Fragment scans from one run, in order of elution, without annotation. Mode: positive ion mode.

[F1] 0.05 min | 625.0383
dominant: [622.0290]
intermediate: [623.0317,540.0060]
minor: [558.0173,477.9900]

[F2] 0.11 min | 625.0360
dominant: [622.0292]
intermediate: [623.0321,540.0066]
minor: [558.0164,477.9907]

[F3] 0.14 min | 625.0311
dominant: [622.0294]
intermediate: [623.0323,540.0059]
minor: [558.0162,477.9905]

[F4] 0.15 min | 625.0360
dominant: [622.0287]
intermediate: [623.0315,540.0060]
minor: [558.0170,477.9897,475.9943]

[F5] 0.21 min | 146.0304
dominant: [84.0455]
intermediate: [130.0502,84.0821]

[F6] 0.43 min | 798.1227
dominant: [160.0764]
intermediate: [622.0289,177.1031,161.0797]

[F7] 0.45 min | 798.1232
dominant: [160.0765]
intermediate: [622.0291,177.1034,161.0800]
minor: [623.0286]

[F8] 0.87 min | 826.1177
dominant: [622.0284]
intermediate: [623.0332,205.0982,188.0712]
minor: [189.0754]

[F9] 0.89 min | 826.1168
dominant: [622.0289]
intermediate: [623.0313,205.0975,188.0712]

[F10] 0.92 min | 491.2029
dominant: [188.0723]
intermediate: [205.0995,189.0742,159.0917,146.0606]
minor: [144.0835]

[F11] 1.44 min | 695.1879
dominant: [367.0704,351.1079]
intermediate: [470.2222,385.0800,368.0763]
minor: [369.0721,352.1123,241.0406]

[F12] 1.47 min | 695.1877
dominant: [367.0719]
intermediate: [385.0862,368.0724,351.1082]
minor: [367.0198]

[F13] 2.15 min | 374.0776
dominant: [163.0388]
intermediate: [273.0297,164.0434,145.0279,135.0443]
minor: [255.0263,237.0099,185.0208,136.0457,117.0353]

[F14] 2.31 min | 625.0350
dominant: [622.0289]
intermediate: [623.0314,540.0065]
minor: [558.0165,477.9896]

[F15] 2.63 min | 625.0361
dominant: [622.0291]
intermediate: [623.0319,540.0065]
minor: [558.0172,477.9896]

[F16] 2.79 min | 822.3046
dominant: [177.0560]
intermediate: [822.3045,498.1955,339.1093,203.0524,178.0607,142.0889]
minor: [644.0123,160.0962,145.0303,143.0891]

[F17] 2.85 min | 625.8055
dominant: [623.0322,622.0281]
intermediate: [624.0333,541.0076,540.0054]
minor: [558.0154,477.9886,393.9730]

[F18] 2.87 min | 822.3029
dominant: [177.0554]
intermediate: [339.1090,321.0985,178.0582,145.0297,142.0866]
minor: [822.3000,663.2139,498.1970,340.1076,322.1011,160.0979]

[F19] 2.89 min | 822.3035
dominant: [177.0555]
intermediate: [822.3033,498.1976,339.1075,321.0980,178.0589,145.0289]
minor: [340.1133,195.0670,179.0599,160.0985,142.0866,117.0340]

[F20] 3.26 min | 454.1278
dominant: [147.0442]
intermediate: [208.0297,148.0490,119.0488]
minor: [308.0932,233.0622,182.0485,179.0482,142.0320]

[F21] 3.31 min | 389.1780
dominant: [389.1775,227.0891]
minor: [327.1822,228.0933,165.0907]

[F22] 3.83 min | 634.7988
dominant: [536.2629,535.7610,457.2058]
intermediate: [626.2924,625.7899,617.2921,616.7840,610.3932,593.3890,592.3870,536.7664,457.7068,255.2120,145.0485]
minor: [626.7992,617.7906,611.4047,545.2667,544.7663,431.3365,430.3334,127.0408]

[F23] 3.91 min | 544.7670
dominant: [536.2637,535.7613,457.2088]
intermediate: [544.7665,536.7607,457.7063,448.3439,431.3365,430.3320,273.2220,161.1319,145.0511]
minor: [542.3008,537.2612,527.2540,526.7612,449.3505,435.2776,274.2275,255.2155,130.0859,127.0411]

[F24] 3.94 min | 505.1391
dominant: [261.1271,163.0396,147.0442]
intermediate: [407.1626,164.0434,148.0482]
minor: [408.1689,307.0825,262.1318,184.0972,145.0295,135.0456,132.0491,119.0506]

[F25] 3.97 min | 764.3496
dominant: [733.3282,732.3235,251.1401]
intermediate: [764.3522,734.3271,575.2496,549.2747,410.1726,252.1430]
minor: [714.3101,688.3372,607.2714,576.2570,550.2763,531.2631,443.1972,442.1986,411.1755,358.1788,204.0659]

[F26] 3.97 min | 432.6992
dominant: [273.0769,165.0194,153.0188]
intermediate: [285.0771,274.0804,271.0601,147.0444]
minor: [414.3408,286.0800,183.0300,179.0364,166.0220,130.0491,110.0718]

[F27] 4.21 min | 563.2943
dominant: [536.2632,535.7616,526.7563,457.2068]
intermediate: [556.7665,536.7640,527.2572,512.2428,490.3538,457.7086,430.3320,145.0505]
minor: [545.3492,527.7602,512.7454,491.3570,431.3365,255.2120,163.0605,161.1328,127.0394,121.0659]

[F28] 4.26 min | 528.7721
dominant: [528.7736]
intermediate: [519.7649,457.2027,416.3535]
minor: [526.7549,520.7688,520.2536,457.7109,417.3545,340.2466,322.2406,297.0788,255.2086,173.1393,163.0653,163.0414,145.0546,137.0971,133.0512,127.0407,115.0406,85.0298]

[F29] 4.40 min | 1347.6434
dominant: [415.3219]
intermediate: [577.3737,417.3348,416.3251]
minor: [579.3871,578.3766,418.3366,325.1124,295.1028,163.0606]

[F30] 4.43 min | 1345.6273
dominant: [415.3220]
intermediate: [577.3757,417.3314,416.3245]
minor: [401.3426,325.1165,295.1033,273.2229,163.0604,145.0508]

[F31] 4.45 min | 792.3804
dominant: [792.3843,761.3555,760.3558,470.2259,438.2050,279.1716,235.1830]
intermediate: [790.3654,759.3418,758.3395,716.3643,636.3115,635.3046,603.2836,591.3124,559.2895,475.2090,474.1998,471.2316,439.2047,369.1424,204.0655]

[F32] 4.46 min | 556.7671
dominant: [527.7643,527.2584,526.7552,456.1961]
intermediate: [556.7678,528.2626,518.7507,518.2501,517.7552,512.7549,472.3404,469.7256,457.2068,456.7009,412.3217,253.1941,163.1119,149.0964,127.0416,97.0283]
minor: [271.2051,131.0861]

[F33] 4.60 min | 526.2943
dominant: [520.7755,520.2662,519.7762,471.2184,457.2084,447.7481,416.3557,255.2129,184.0730,163.0390,153.0163,135.0795,85.0273]

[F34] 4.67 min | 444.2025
dominant: [285.0748,165.0186]
intermediate: [341.1354,286.0837,221.0829,191.0340,183.0297,166.0199]
minor: [205.0525,147.0495]

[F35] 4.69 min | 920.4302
dominant: [920.4242,759.3781,758.3774,727.3514,726.3473,470.2283]
intermediate: [889.4086,888.4001,760.3829,728.3561,438.2063,369.1456,279.1740,235.1878]
minor: [721.3346,682.3673,635.3036,597.2733,475.2110,474.2059,471.2384,386.2039]

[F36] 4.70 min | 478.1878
dominant: [255.0661]
intermediate: [375.1227,256.0668]
minor: [339.1466,333.1137,179.0372]

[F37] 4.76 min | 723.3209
dominant: [566.2493,534.2223]
intermediate: [567.2526,535.2291,275.2000,166.0880]
minor: [681.3168,627.2457,536.2322,506.1969,488.1802,381.1461,369.1453]

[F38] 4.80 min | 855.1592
dominant: [602.1053,601.1010,583.0909,365.0554,347.0445]
intermediate: [603.1046,584.0978,559.0894,541.0815,539.1023,475.0752,348.0475,329.0366,311.0241]
minor: [585.1048,557.1169,540.1007,511.2198,481.0401,366.0560,330.0382,273.0749]

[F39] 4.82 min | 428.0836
dominant: [365.0562,347.0442,329.0336,273.0766,153.0195,147.0443]
intermediate: [366.0595,348.0476,330.0330,311.0245,305.0314,287.0228,274.0808,154.0212,119.0494]
minor: [323.0489,303.0596,261.0463,225.0112,219.0362,206.9989,148.0432]

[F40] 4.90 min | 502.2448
dominant: [334.0027,287.9959]
intermediate: [454.0578,408.0559,361.9961,352.0181,335.0054,288.9992,179.0371]
minor: [482.0576,455.0679,436.0497,347.0457,306.0142,299.0923,289.9940,285.0767,235.0979,165.0199,147.0429,126.0029,101.0978]

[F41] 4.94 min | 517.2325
dominant: [299.0926,219.1507,202.1230,179.0354,131.0494]
intermediate: [300.0964,220.1524,205.0513,180.0379]
minor: [301.0944,257.0782,203.1253,197.0468,137.0235]

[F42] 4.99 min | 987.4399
dominant: [987.4413]
minor: [295.1122]

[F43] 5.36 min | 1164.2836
dominant: [199.1824,86.0974]
intermediate: [1164.2843,284.1976,229.1552,228.1824,227.1755,200.1858,187.1471,171.1129,143.1161,136.0739,116.0726]
minor: [1159.7748,1135.7650,1106.9879,369.2873,272.1618,254.1502,211.1811]

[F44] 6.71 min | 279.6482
dominant: [184.0734,125.0015]
intermediate: [240.0995,216.9778,198.9680,181.0293,180.9575,172.9509,166.0629,162.9502,154.9411,147.0444,139.0296,136.9306,131.0030,128.9862,118.9227,112.9908,104.1090,98.9824,86.0968]
minor: [110.9757]

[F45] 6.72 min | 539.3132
dominant: [483.2493,337.2747,146.9824]
intermediate: [484.2529,359.2567,338.2787,86.0974]
minor: [337.2099,263.2382,240.1022,164.9951,109.1017,104.1066,95.0870]

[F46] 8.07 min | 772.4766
dominant: [614.4518,613.4470,277.1804]
intermediate: [772.4730,632.4562,631.4595,615.4565,351.2169,337.2768,278.1838,249.1855,231.1770,137.0616]
minor: [769.4869,754.4631,736.4494,633.4650,352.2146,338.2787,263.2349,232.1808,193.1164]

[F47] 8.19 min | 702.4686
dominant: [575.5062,184.0739]
intermediate: [702.4747,576.5060,574.4898,573.4868,519.2579,313.2727,95.0869]
minor: [577.5142,337.2753,185.0735]

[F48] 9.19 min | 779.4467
dominant: [779.4486,653.4409,184.0737]
intermediate: [654.4434]
minor: [721.4916,672.4576,671.4523,655.4439,651.4591,635.4357,597.4919,589.4467,485.2633,457.2343,439.2190,373.2011,351.2153,335.1834,277.1852,148.9952,146.9799]

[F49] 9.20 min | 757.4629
dominant: [613.4493,277.1814,184.0740]
intermediate: [614.4490,351.2184,278.1853,137.0574]
minor: [631.4630,615.4532,597.4838,576.5026,575.4973,352.2245,337.2735,263.2388,249.1888,231.1722,185.0744,183.0420,147.1161,109.1020]

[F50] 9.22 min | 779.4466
dominant: [779.4471,654.4432,653.4382,184.0735]
intermediate: [655.4524,277.1807]
minor: [721.4779,672.4482,671.4552,635.4846,635.4235,597.4752,590.4506,589.4452,499.2126,351.2187,335.1863,320.2240,317.1738,278.1815,249.1876,146.9811]

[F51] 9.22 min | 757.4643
dominant: [614.4509,613.4453,277.1805,184.0742]
intermediate: [337.2752,278.1835,249.1852,137.0610]
minor: [632.4523,631.4590,615.4525,573.4811,351.2148,338.2818,295.1967,263.2377,250.1881,231.1726,203.1808,183.0414,179.1465]

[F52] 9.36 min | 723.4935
dominant: [723.4962,599.5037,148.9974]
intermediate: [721.4752,600.5113,598.4877,597.4855,596.4738,595.4683,576.5026,575.5049,573.4911,467.2499,263.2371]
minor: [601.5207,585.4114,443.2517,239.2403,183.0447,123.1154,109.0999,95.0877]

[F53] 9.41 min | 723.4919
dominant: [723.4903,721.4765,597.4852,595.4716,148.9983]
intermediate: [600.5038,599.5036,598.4921,596.4754,576.5085,575.5049,574.4917,573.4872,167.0087]
minor: [601.5114,465.2368,443.2460,263.2383,183.0436,135.1163,109.1033,93.0704]

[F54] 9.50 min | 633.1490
dominant: [633.1505]
minor: [633.5132]

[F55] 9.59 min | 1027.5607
dominant: [960.5724,959.5712]
intermediate: [961.5761]
minor: [962.5809]

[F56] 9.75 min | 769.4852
dominant: [769.4857]
intermediate: [195.0030]
minor: [519.2959,492.2845,491.2630,184.0759]

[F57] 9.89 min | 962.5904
dominant: [962.5884]
minor: [800.5342,799.5396,737.5367,736.5359,684.3658,683.3600,682.3511,681.3463]

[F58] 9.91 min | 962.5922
dominant: [962.5881]
intermediate: [737.5364,736.5336]
minor: [799.5281,738.5401,683.3636,682.3484,681.3494]

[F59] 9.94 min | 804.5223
dominant: [737.5386,736.5341]
intermediate: [745.4750]
minor: [802.4958,746.4809,744.4592,738.5492,679.4547]

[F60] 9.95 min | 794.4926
dominant: [737.5384,736.5347]
intermediate: [333.2831]
minor: [738.5428,673.5116]

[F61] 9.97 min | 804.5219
dominant: [737.5372,736.5335]
intermediate: [745.4746,738.5404,679.4524]
minor: [801.5142,758.5033,747.4866,746.4769,743.4525,680.4632]

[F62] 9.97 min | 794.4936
dominant: [737.5304,736.5346]
intermediate: [738.5457]
minor: [791.4883,333.2846,184.0755]

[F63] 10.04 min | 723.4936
dominant: [723.4914,721.4763,597.4847,148.9979]
intermediate: [600.5086,599.5034,598.4897,596.4695,595.4696,576.5065,575.5046,573.4918,467.2527]
minor: [623.4945,601.5205,577.5142,574.4976,465.2408,443.2553,263.2372,167.0096,95.0864]

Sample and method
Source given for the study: food metagenome
Instrument: maXis
Sample: method: C18 reversed-phase UHPLC, maXis Impact, positive mode; material: tomato; extract: ethanol
Data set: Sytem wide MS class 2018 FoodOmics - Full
